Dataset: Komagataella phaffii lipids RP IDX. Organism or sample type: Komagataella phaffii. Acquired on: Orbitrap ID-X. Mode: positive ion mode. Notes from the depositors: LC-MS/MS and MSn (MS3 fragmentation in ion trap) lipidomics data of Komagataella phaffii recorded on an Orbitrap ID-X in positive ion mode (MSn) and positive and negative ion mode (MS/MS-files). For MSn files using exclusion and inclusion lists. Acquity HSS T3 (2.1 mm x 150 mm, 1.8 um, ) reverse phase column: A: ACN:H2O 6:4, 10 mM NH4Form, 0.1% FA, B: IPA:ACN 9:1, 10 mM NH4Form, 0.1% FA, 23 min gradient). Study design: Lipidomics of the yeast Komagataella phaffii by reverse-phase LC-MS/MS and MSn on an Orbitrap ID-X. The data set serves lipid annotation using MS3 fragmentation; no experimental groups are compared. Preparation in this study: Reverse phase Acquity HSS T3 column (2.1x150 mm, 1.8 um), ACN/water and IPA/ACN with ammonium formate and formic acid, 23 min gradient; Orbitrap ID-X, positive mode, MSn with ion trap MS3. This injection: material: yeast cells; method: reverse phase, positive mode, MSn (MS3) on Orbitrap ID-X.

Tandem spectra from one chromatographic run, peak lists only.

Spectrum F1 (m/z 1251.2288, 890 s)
148.956 / 83
225.002 / 48
239.077 / 47
461.976 / 87
535.041 / 48
596.967 / 43
790.854 / 63
862.877 / 42
864.983 / 60
878.881 / 41
952.932 / 88
967.047 / 52
1040.901 / 100
1217.101 / 64

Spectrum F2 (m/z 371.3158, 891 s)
71.082 / 14
85.032 / 4
101.059 / 18
111.054 / 31
129.090 / 100
147.009 / 36
227.939 / 5
241.121 / 5
268.249 / 6
269.026 / 4
329.260 / 4
354.984 / 4

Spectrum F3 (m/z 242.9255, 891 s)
68.936 / 9
90.899 / 10
106.900 / 100
113.132 / 13
155.977 / 12
158.916 / 18
159.799 / 30
177.784 / 28
178.087 / 19
182.911 / 13
200.791 / 17
207.153 / 10
215.275 / 21
226.085 / 23

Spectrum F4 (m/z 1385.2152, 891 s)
148.924 / 31
221.095 / 47
239.092 / 23
460.906 / 24
535.010 / 33
594.948 / 24
922.901 / 23
923.857 / 21
924.923 / 53
998.961 / 79
1013.002 / 36
1087.002 / 50
1101.030 / 53
1175.100 / 100

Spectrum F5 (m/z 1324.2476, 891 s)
148.999 / 55
221.124 / 100
418.987 / 32
460.854 / 36
534.824 / 57
743.994 / 33
849.964 / 48
862.944 / 30
863.963 / 34
936.983 / 37
938.052 / 39
952.028 / 42
1026.029 / 61
1114.082 / 52

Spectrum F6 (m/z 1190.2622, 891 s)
149.018 / 25
166.915 / 20
221.046 / 54
222.975 / 42
281.048 / 40
285.037 / 42
299.044 / 88
355.077 / 100
355.959 / 72
358.976 / 27
371.987 / 24
609.949 / 34
698.151 / 19
744.016 / 20

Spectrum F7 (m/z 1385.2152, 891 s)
221.084 / 11
239.095 / 23
952.976 / 9
998.892 / 17
1012.944 / 23
1085.964 / 17
1086.962 / 56
1100.016 / 11
1101.015 / 39
1173.034 / 11
1174.035 / 14
1175.033 / 100
1189.087 / 15
1263.104 / 23

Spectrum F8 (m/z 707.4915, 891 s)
180.896 / 28
216.932 / 21
325.077 / 24
390.802 / 21
394.432 / 21
405.893 / 22
495.202 / 44
551.239 / 37
557.639 / 23
607.663 / 90
663.641 / 100
664.605 / 48
690.580 / 29
691.025 / 22

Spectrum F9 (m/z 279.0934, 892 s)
148.980 / 65
167.147 / 15
169.125 / 4
177.132 / 8
178.128 / 4
194.936 / 19
200.906 / 14
204.904 / 4
205.209 / 8
218.954 / 84
223.038 / 100
233.072 / 5
243.101 / 8
251.006 / 71

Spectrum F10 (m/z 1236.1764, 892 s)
149.039 / 44
534.900 / 35
594.924 / 29
610.095 / 50
669.055 / 71
670.058 / 42
849.792 / 69
864.000 / 64
937.080 / 30
937.893 / 46
951.912 / 33
1025.908 / 100
1114.000 / 82
1114.308 / 78

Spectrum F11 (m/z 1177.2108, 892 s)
149.029 / 44
221.111 / 44
460.943 / 31
536.988 / 22
671.001 / 34
745.039 / 37
789.918 / 31
790.952 / 67
805.052 / 37
879.007 / 71
893.057 / 26
966.087 / 24
967.127 / 100
1055.169 / 41

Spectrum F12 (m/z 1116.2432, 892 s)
148.940 / 56
221.086 / 96
225.221 / 59
299.032 / 40
355.111 / 100
358.998 / 92
372.081 / 49
429.107 / 78
535.971 / 59
669.899 / 37
729.887 / 52
817.153 / 50
818.015 / 38
905.065 / 61

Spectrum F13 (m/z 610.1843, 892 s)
175.040 / 5
221.122 / 33
239.099 / 6
280.986 / 9
285.004 / 16
297.178 / 4
299.206 / 13
355.057 / 100
355.935 / 4
414.831 / 17
418.996 / 10
488.867 / 4
577.135 / 5
593.621 / 6

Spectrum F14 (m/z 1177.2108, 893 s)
149.045 / 50
167.055 / 73
225.043 / 25
239.095 / 54
299.062 / 34
418.995 / 40
460.952 / 33
534.970 / 32
536.969 / 27
670.954 / 35
716.868 / 25
788.890 / 33
789.889 / 44
790.887 / 100

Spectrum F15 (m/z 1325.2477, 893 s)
149.038 / 50
221.162 / 100
238.970 / 29
355.148 / 40
535.048 / 51
594.921 / 30
668.947 / 42
804.950 / 32
850.956 / 35
922.841 / 32
938.991 / 45
1025.006 / 40
1026.995 / 66
1115.209 / 52

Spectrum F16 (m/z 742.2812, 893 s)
149.079 / 15
167.004 / 15
221.028 / 89
223.110 / 55
280.998 / 31
299.043 / 57
341.063 / 16
355.086 / 100
369.190 / 32
370.940 / 32
371.304 / 37
428.910 / 16
445.382 / 25
487.093 / 41

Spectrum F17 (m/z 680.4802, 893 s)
439.219 / 7
495.330 / 56
551.243 / 47
607.456 / 70
608.097 / 5
663.125 / 10
663.552 / 100
664.382 / 4

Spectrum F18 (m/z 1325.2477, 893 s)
149.044 / 100
167.055 / 98
221.084 / 56
225.042 / 76
239.095 / 97
285.010 / 44
299.061 / 59
418.994 / 54
460.951 / 62
534.970 / 69
668.954 / 51
848.856 / 67
850.852 / 46
922.873 / 48

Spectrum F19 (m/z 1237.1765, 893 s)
535.920 / 23
742.991 / 25
744.932 / 33
789.922 / 22
849.937 / 31
850.923 / 84
864.968 / 51
925.039 / 23
938.039 / 25
938.837 / 23
1012.918 / 31
1026.988 / 100
1101.027 / 31
1115.088 / 52

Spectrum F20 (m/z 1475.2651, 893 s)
221.034 / 100
225.025 / 39
239.092 / 37
534.887 / 60
670.837 / 36
788.842 / 31
790.844 / 44
924.793 / 44
982.960 / 35
985.014 / 43
996.819 / 42
1087.128 / 35
1101.100 / 62
1175.039 / 65

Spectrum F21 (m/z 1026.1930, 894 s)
149.147 / 30
224.977 / 40
239.113 / 25
355.157 / 30
461.904 / 27
610.201 / 26
669.987 / 27
728.990 / 40
729.851 / 81
743.965 / 100
816.972 / 28
817.907 / 62
905.138 / 28
906.015 / 40

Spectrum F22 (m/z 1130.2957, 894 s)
149.001 / 30
221.039 / 70
223.063 / 29
239.129 / 28
281.037 / 37
298.932 / 100
300.015 / 28
535.052 / 51
609.041 / 36
609.958 / 49
623.029 / 19
684.006 / 22
698.089 / 24
860.164 / 33

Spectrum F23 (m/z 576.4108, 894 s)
89.077 / 30
120.871 / 6
133.042 / 41
165.095 / 7
175.053 / 6
177.101 / 21
234.882 / 9
277.165 / 48
315.149 / 5
321.157 / 7
327.100 / 6
559.387 / 100
559.811 / 5
560.286 / 13

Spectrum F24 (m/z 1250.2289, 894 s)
148.981 / 46
221.014 / 100
222.082 / 39
225.034 / 36
460.958 / 47
534.980 / 34
788.922 / 34
789.921 / 53
818.099 / 34
863.896 / 52
878.010 / 50
952.083 / 52
966.045 / 34
1040.074 / 95

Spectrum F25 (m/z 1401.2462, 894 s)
221.065 / 64
400.839 / 31
535.153 / 31
535.925 / 28
611.232 / 33
670.972 / 40
910.881 / 29
922.876 / 32
923.927 / 44
924.866 / 100
1011.996 / 33
1012.896 / 41
1101.024 / 60
1189.190 / 54

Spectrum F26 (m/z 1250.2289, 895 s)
149.045 / 56
167.055 / 100
225.043 / 32
239.095 / 60
299.062 / 43
418.995 / 45
460.951 / 51
461.951 / 29
534.970 / 48
535.970 / 42
594.937 / 34
728.921 / 29
788.889 / 31
789.889 / 42

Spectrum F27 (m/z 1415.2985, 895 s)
149.095 / 53
221.098 / 44
238.887 / 36
285.060 / 30
355.041 / 100
460.915 / 29
536.925 / 43
595.006 / 45
596.917 / 40
743.080 / 32
744.000 / 37
816.984 / 24
981.209 / 29
1054.122 / 24

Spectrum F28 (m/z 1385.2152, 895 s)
149.024 / 24
221.049 / 42
460.960 / 28
534.971 / 42
595.025 / 25
596.009 / 22
910.857 / 21
922.878 / 24
924.940 / 44
998.985 / 68
1013.046 / 22
1087.005 / 35
1172.975 / 21
1175.047 / 100

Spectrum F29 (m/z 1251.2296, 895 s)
149.037 / 56
221.047 / 83
461.007 / 38
536.926 / 39
671.028 / 32
744.936 / 42
790.912 / 52
863.909 / 33
864.974 / 70
877.993 / 34
953.047 / 83
967.047 / 57
1041.128 / 100
1129.167 / 42

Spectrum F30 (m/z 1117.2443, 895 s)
148.937 / 79
221.012 / 100
222.908 / 30
225.020 / 56
284.981 / 46
298.947 / 31
355.236 / 49
595.864 / 34
596.951 / 35
671.207 / 35
728.965 / 31
730.834 / 33
907.042 / 58
995.157 / 29

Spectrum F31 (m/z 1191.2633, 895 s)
148.964 / 62
221.077 / 100
225.037 / 52
285.124 / 32
299.011 / 60
357.110 / 33
417.160 / 37
462.971 / 32
611.013 / 33
669.926 / 32
671.067 / 42
804.909 / 34
832.962 / 41
906.875 / 36

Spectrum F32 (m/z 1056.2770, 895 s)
149.045 / 16
167.055 / 32
223.063 / 16
225.043 / 36
239.094 / 13
285.009 / 100
286.009 / 26
299.061 / 90
300.062 / 30
341.018 / 14
355.069 / 69
356.070 / 30
359.028 / 75
360.028 / 35

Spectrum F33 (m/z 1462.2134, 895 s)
149.033 / 26
221.156 / 32
535.965 / 22
595.110 / 22
669.966 / 24
984.951 / 27
985.830 / 58
998.848 / 21
1000.025 / 22
1059.886 / 35
1161.011 / 26
1161.863 / 26
1250.081 / 100
1324.061 / 27

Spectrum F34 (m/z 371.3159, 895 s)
71.027 / 16
111.028 / 77
129.020 / 100
147.011 / 46
164.005 / 8
169.005 / 3
170.845 / 4
191.021 / 7
235.219 / 5
259.327 / 7
284.884 / 12
324.652 / 3
329.172 / 6

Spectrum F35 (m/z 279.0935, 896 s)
149.024 / 96
163.197 / 6
165.056 / 6
167.136 / 21
177.141 / 10
189.176 / 10
195.054 / 58
199.236 / 6
201.108 / 13
208.975 / 6
218.954 / 30
223.034 / 100
232.915 / 12
251.118 / 52

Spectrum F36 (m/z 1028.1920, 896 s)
148.952 / 68
167.062 / 41
221.054 / 94
221.993 / 38
344.887 / 48
596.068 / 53
596.957 / 39
656.743 / 40
729.054 / 39
730.812 / 100
743.974 / 34
744.982 / 85
819.041 / 81
906.969 / 57

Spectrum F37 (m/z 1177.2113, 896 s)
148.961 / 27
221.140 / 28
460.978 / 18
671.018 / 28
745.049 / 26
788.972 / 18
789.931 / 25
790.931 / 62
804.959 / 32
878.030 / 21
878.984 / 59
893.052 / 19
967.081 / 100
1055.126 / 31

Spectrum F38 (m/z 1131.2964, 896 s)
148.987 / 65
221.073 / 83
223.192 / 42
225.047 / 66
239.132 / 31
281.050 / 74
283.068 / 48
299.002 / 100
301.086 / 35
354.949 / 34
474.965 / 33
536.968 / 51
608.958 / 41
611.005 / 41

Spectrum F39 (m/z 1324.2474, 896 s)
149.115 / 45
221.040 / 100
225.033 / 35
355.090 / 38
460.944 / 62
534.914 / 72
594.953 / 37
609.880 / 36
669.984 / 36
804.012 / 35
863.909 / 54
877.988 / 38
1026.104 / 72
1114.142 / 93

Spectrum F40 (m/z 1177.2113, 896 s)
149.045 / 51
167.055 / 73
221.085 / 24
225.043 / 28
239.095 / 50
299.062 / 27
418.996 / 41
460.952 / 27
534.971 / 31
536.969 / 25
670.954 / 29
716.870 / 26
789.890 / 43
790.887 / 100

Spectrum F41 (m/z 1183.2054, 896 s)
421.943 / 19
672.947 / 20
745.890 / 25
748.053 / 22
794.023 / 67
795.939 / 26
808.052 / 24
881.944 / 40
882.795 / 23
884.156 / 21
969.980 / 35
970.998 / 21
972.111 / 100
1060.261 / 26

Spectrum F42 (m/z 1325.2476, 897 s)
149.074 / 54
221.058 / 100
225.096 / 50
239.073 / 34
299.009 / 31
461.899 / 37
534.987 / 67
594.950 / 34
669.002 / 32
922.956 / 48
936.951 / 28
1027.104 / 40
1113.112 / 41
1115.172 / 36

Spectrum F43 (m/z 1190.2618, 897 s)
148.930 / 66
221.146 / 100
222.971 / 37
224.901 / 65
281.202 / 43
299.019 / 50
355.058 / 97
594.902 / 37
595.961 / 40
610.088 / 44
668.994 / 55
744.087 / 64
804.013 / 47
817.985 / 37

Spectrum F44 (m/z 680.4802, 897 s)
495.013 / 6
495.441 / 41
551.470 / 55
607.470 / 62
663.491 / 100

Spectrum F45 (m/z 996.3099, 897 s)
149.045 / 11
167.055 / 16
223.064 / 11
225.043 / 21
268.978 / 10
281.051 / 11
285.010 / 100
299.062 / 68
324.987 / 6
341.018 / 15
342.997 / 7
344.976 / 8
355.070 / 82
359.028 / 91

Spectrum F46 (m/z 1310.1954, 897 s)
149.058 / 51
221.051 / 34
299.053 / 36
400.970 / 24
460.769 / 24
534.940 / 28
923.824 / 100
937.095 / 26
938.001 / 34
997.896 / 33
1086.063 / 40
1099.074 / 36
1099.983 / 47
1100.301 / 32

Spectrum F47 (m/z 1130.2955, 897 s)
149.028 / 51
220.970 / 74
223.137 / 40
225.042 / 62
281.052 / 86
285.120 / 33
299.079 / 75
355.100 / 100
356.063 / 32
358.995 / 28
534.910 / 55
535.961 / 41
608.957 / 32
610.078 / 36

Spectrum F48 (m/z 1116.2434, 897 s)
149.017 / 69
221.015 / 100
281.102 / 46
298.986 / 59
355.063 / 71
414.976 / 37
534.975 / 64
535.996 / 47
595.882 / 69
609.975 / 49
757.873 / 39
818.110 / 87
906.143 / 54
994.287 / 37

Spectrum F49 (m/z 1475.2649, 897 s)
149.007 / 37
221.026 / 100
462.138 / 26
788.874 / 42
803.976 / 29
910.932 / 33
924.909 / 45
998.081 / 46
999.013 / 66
1010.982 / 32
1101.074 / 34
1159.024 / 26
1172.989 / 29
1175.133 / 60

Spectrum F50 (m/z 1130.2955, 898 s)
221.084 / 35
223.063 / 33
239.095 / 84
297.081 / 32
299.061 / 81
355.070 / 100
356.071 / 37
371.101 / 51
372.102 / 24
429.089 / 30
430.089 / 30
697.058 / 25
698.059 / 42
772.077 / 28

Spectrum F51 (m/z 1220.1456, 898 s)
148.986 / 26
221.121 / 23
460.800 / 21
534.899 / 48
669.960 / 31
789.873 / 28
849.942 / 40
863.871 / 20
922.816 / 26
923.910 / 94
937.987 / 27
1011.984 / 55
1025.897 / 19
1100.046 / 100

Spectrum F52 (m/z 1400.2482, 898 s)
149.023 / 85
221.131 / 48
284.768 / 43
299.077 / 45
359.024 / 47
401.093 / 46
535.032 / 52
743.115 / 48
744.965 / 69
789.999 / 55
802.995 / 59
922.959 / 100
923.945 / 87
1100.222 / 93

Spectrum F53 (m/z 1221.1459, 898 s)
149.016 / 37
221.145 / 35
669.053 / 16
790.965 / 15
804.856 / 19
850.784 / 15
923.938 / 18
924.881 / 68
938.973 / 23
1012.970 / 40
1026.046 / 15
1101.057 / 100
1115.166 / 20
1189.097 / 25

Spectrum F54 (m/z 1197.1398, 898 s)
217.045 / 40
224.002 / 37
282.974 / 86
300.232 / 38
373.084 / 100
490.718 / 39
493.421 / 39
513.775 / 75
668.545 / 41
677.929 / 68
689.812 / 77
730.817 / 47
733.059 / 48
912.790 / 46

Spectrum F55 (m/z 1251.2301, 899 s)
149.035 / 39
221.123 / 42
461.032 / 32
535.069 / 28
536.012 / 25
670.986 / 24
789.967 / 25
790.924 / 41
864.943 / 59
878.992 / 37
952.987 / 69
967.129 / 36
1041.082 / 100
1129.166 / 24

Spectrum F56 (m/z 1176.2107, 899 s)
149.015 / 38
221.088 / 47
534.999 / 27
668.967 / 35
669.965 / 41
744.015 / 39
788.948 / 41
789.972 / 80
803.968 / 39
877.066 / 30
878.041 / 80
892.029 / 28
966.027 / 100
1054.147 / 36

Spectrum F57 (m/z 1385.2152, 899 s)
149.021 / 48
221.070 / 90
225.066 / 36
460.703 / 29
535.006 / 53
594.900 / 29
924.978 / 60
982.814 / 41
996.886 / 44
1013.058 / 50
1086.969 / 100
1101.086 / 37
1175.148 / 78
1263.054 / 39

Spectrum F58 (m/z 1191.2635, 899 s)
221.094 / 79
223.042 / 52
225.119 / 38
280.974 / 39
298.910 / 41
355.016 / 100
356.037 / 71
460.933 / 46
475.100 / 52
611.011 / 40
669.881 / 44
730.876 / 46
819.006 / 44
893.111 / 63

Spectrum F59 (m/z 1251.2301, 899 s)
149.045 / 85
167.055 / 100
221.084 / 47
225.042 / 46
239.094 / 87
299.061 / 52
344.976 / 37
418.995 / 44
460.951 / 62
534.970 / 52
536.968 / 37
789.887 / 35
790.885 / 75
864.904 / 34

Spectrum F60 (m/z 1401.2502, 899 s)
149.136 / 51
221.125 / 95
222.152 / 44
298.892 / 44
594.890 / 46
669.015 / 55
864.891 / 43
878.959 / 39
923.859 / 61
924.847 / 100
998.915 / 64
1100.987 / 98
1175.203 / 55
1189.087 / 45

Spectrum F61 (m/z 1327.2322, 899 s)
149.042 / 100
167.063 / 72
221.058 / 94
298.982 / 73
461.052 / 89
462.855 / 54
535.054 / 76
670.919 / 85
923.974 / 51
924.910 / 80
1013.010 / 71
1101.058 / 68
1115.121 / 87
1189.105 / 63

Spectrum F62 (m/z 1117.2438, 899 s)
149.037 / 98
221.093 / 97
281.018 / 58
355.013 / 63
461.001 / 51
596.933 / 41
684.996 / 50
729.992 / 44
730.977 / 89
745.012 / 66
818.899 / 92
833.149 / 58
907.024 / 100
995.151 / 58

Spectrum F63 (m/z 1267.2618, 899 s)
149.038 / 100
221.072 / 71
280.937 / 55
354.866 / 69
356.067 / 62
356.978 / 65
536.883 / 64
670.933 / 62
730.947 / 61
819.064 / 53
833.046 / 73
907.151 / 58
966.930 / 62
1041.124 / 67

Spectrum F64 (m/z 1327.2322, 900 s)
239.095 / 100
299.061 / 31
878.959 / 25
924.875 / 24
938.926 / 41
967.026 / 34
1011.939 / 27
1012.943 / 52
1025.994 / 24
1026.995 / 75
1100.010 / 29
1101.012 / 99
1115.064 / 84
1189.091 / 29

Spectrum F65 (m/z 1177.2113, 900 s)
149.075 / 45
221.086 / 52
534.980 / 21
536.912 / 25
671.000 / 30
744.996 / 38
788.936 / 21
789.910 / 34
790.962 / 68
804.991 / 35
879.020 / 76
965.990 / 20
967.086 / 100
1055.189 / 35

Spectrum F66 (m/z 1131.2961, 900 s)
149.001 / 49
167.039 / 36
221.109 / 82
222.966 / 58
225.128 / 74
282.120 / 50
284.957 / 100
299.056 / 99
301.063 / 56
354.991 / 81
356.066 / 99
360.014 / 77
428.976 / 48
594.818 / 50

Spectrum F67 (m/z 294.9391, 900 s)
90.943 / 100
158.872 / 75
171.126 / 8
172.123 / 15
221.922 / 3
226.817 / 17
253.230 / 8

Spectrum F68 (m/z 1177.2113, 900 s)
221.084 / 13
239.095 / 23
670.954 / 11
744.973 / 15
790.887 / 8
804.939 / 16
876.959 / 9
877.959 / 14
878.957 / 50
893.009 / 21
965.029 / 9
966.029 / 18
967.028 / 100
1055.100 / 36

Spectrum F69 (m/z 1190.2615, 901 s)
149.040 / 23
221.117 / 38
223.004 / 31
225.035 / 24
280.932 / 39
285.033 / 46
298.998 / 30
354.935 / 100
358.928 / 25
372.135 / 28
429.131 / 51
609.931 / 19
669.813 / 25
802.839 / 20

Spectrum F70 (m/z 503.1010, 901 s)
73.006 / 40
147.106 / 31
149.004 / 60
221.158 / 20
265.016 / 4
281.064 / 100
282.052 / 7
298.973 / 27
325.003 / 4
327.008 / 36
341.031 / 13
344.923 / 16
359.032 / 3
415.082 / 5

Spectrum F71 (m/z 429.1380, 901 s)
72.997 / 100
91.081 / 6
147.138 / 27
148.985 / 47
206.958 / 6
224.999 / 9
324.987 / 36
341.042 / 63
359.036 / 16

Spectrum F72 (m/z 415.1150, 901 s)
72.995 / 100
91.107 / 5
327.028 / 71
328.017 / 11
344.898 / 33
346.010 / 3
399.005 / 3

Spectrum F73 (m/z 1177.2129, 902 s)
966.104 / 4
967.087 / 17
1054.231 / 15
1055.161 / 100
1056.288 / 6
1069.147 / 4
1070.204 / 11
1071.170 / 77
1142.972 / 26
1143.435 / 17

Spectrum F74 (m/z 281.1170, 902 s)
72.936 / 23
249.038 / 19
264.987 / 100
265.790 / 4
267.026 / 24

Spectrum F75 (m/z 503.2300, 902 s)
72.952 / 31
147.067 / 28
149.024 / 49
221.106 / 23
281.095 / 100
299.063 / 32
324.966 / 3
327.016 / 35
341.055 / 16
344.898 / 18
358.991 / 5
415.047 / 11

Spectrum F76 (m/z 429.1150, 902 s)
73.009 / 77
91.037 / 6
147.085 / 25
149.015 / 38
207.088 / 5
225.076 / 6
324.997 / 31
340.975 / 100
358.879 / 24

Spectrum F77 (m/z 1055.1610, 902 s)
147.058 / 28
149.010 / 54
221.088 / 44
281.075 / 18
400.963 / 31
403.002 / 19
460.939 / 20
534.967 / 26
535.979 / 19
670.973 / 21
716.968 / 24
788.917 / 27
789.938 / 47
790.984 / 100

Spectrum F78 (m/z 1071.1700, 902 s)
147.088 / 21
148.983 / 48
221.032 / 39
401.024 / 31
402.939 / 19
460.964 / 24
534.967 / 19
536.890 / 30
656.883 / 20
671.006 / 20
716.936 / 30
788.974 / 28
789.954 / 45
790.890 / 100

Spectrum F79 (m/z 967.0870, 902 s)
146.987 / 14
148.991 / 28
221.158 / 16
400.989 / 19
460.951 / 16
462.086 / 13
462.987 / 22
534.978 / 16
537.028 / 13
656.887 / 15
716.961 / 20
788.964 / 16
789.920 / 47
790.924 / 100

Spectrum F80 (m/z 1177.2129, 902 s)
149.045 / 36
167.055 / 62
221.084 / 36
239.095 / 71
299.062 / 35
418.995 / 38
534.970 / 36
670.954 / 49
744.972 / 44
788.890 / 30
789.889 / 43
790.887 / 100
804.939 / 68
878.958 / 81

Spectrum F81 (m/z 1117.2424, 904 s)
819.044 / 3
833.102 / 4
905.144 / 4
906.169 / 8
907.108 / 33
993.289 / 6
994.252 / 15
995.161 / 100
996.217 / 7
1010.249 / 4
1011.204 / 34

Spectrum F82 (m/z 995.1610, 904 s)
147.071 / 50
149.021 / 99
221.080 / 100
400.968 / 49
535.026 / 40
536.947 / 52
595.039 / 41
595.977 / 45
597.037 / 73
655.933 / 37
656.928 / 50
671.024 / 39
730.079 / 51
730.951 / 84

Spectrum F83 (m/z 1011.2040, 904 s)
147.031 / 66
149.054 / 100
221.123 / 83
224.976 / 41
401.021 / 87
460.941 / 36
594.949 / 33
595.904 / 42
597.010 / 62
654.909 / 48
655.943 / 38
656.828 / 54
728.867 / 42
730.952 / 70

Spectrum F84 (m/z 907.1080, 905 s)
147.036 / 25
148.961 / 100
221.158 / 23
326.921 / 25
400.846 / 21
460.892 / 22
535.013 / 20
595.006 / 42
595.817 / 31
596.953 / 60
642.860 / 24
655.902 / 27
657.000 / 26
730.964 / 45

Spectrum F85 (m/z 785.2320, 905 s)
91.110 / 36
108.885 / 37
173.791 / 57
184.073 / 100
185.153 / 65
433.015 / 70
470.787 / 68
532.583 / 73
607.198 / 69

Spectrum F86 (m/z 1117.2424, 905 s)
149.045 / 41
167.055 / 65
221.084 / 39
225.043 / 30
239.095 / 100
299.062 / 36
596.935 / 38
670.954 / 23
728.922 / 35
729.922 / 46
730.920 / 91
743.973 / 24
744.972 / 60
818.992 / 41

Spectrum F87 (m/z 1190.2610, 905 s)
892.091 / 11
906.112 / 16
966.006 / 8
979.082 / 6
980.066 / 48
993.074 / 4
994.135 / 20
1054.194 / 6
1067.135 / 13
1067.531 / 7
1068.181 / 100
1069.171 / 6
1084.261 / 22
1156.293 / 7

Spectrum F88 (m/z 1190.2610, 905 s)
167.055 / 61
193.032 / 28
239.094 / 86
279.000 / 32
299.061 / 100
337.731 / 28
355.070 / 88
356.071 / 33
359.028 / 81
392.757 / 28
418.995 / 32
461.540 / 29
637.940 / 34
803.941 / 39

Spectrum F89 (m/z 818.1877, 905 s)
97.996 / 25
109.096 / 27
161.971 / 39
299.061 / 80
355.070 / 100
359.028 / 62
423.020 / 61
475.003 / 86

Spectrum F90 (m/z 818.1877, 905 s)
281.059 / 40
340.947 / 26
355.117 / 76
400.897 / 20
429.009 / 38
429.354 / 16
475.149 / 26
489.242 / 14
563.098 / 100
564.125 / 14
750.334 / 13
785.026 / 17
800.623 / 17
801.205 / 34

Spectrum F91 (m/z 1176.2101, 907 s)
965.092 / 5
966.090 / 22
1053.195 / 17
1054.139 / 100
1055.201 / 8
1069.014 / 9
1070.152 / 79
1071.146 / 6
1141.810 / 15
1142.312 / 30
1143.239 / 4
